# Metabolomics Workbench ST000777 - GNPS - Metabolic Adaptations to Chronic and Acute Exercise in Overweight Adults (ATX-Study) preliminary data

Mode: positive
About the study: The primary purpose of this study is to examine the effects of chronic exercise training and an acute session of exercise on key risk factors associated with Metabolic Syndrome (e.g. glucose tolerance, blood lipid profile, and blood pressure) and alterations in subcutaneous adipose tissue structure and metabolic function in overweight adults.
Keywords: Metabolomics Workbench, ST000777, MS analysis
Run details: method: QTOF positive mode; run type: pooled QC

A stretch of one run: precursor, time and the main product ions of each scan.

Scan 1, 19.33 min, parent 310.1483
ProductMz | abundance
--- | ---
88.114 | 175
117.020 | 127
181.084 | 185
205.068 | 112
293.122 | 34
293.165 | 184
293.186 | 335
293.214 | 34
310.151 | 1000

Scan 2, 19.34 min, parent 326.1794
ProductMz | abundance
--- | ---
73.030 | 665
87.051 | 247
88.116 | 451
111.053 | 209
131.044 | 304
197.123 | 279
265.957 | 324
265.970 | 756
281.129 | 1000
309.233 | 350

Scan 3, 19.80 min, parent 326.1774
ProductMz | abundance
--- | ---
73.030 | 165
87.042 | 161
88.113 | 227
208.174 | 71
253.131 | 126
266.152 | 81
309.129 | 87
309.195 | 87
309.235 | 139
326.180 | 1000

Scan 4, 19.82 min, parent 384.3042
ProductMz | abundance
--- | ---
57.073 | 108
73.030 | 189
121.065 | 164
165.091 | 181
175.920 | 62
217.963 | 64
227.126 | 534
255.121 | 1000
288.934 | 70
323.991 | 83
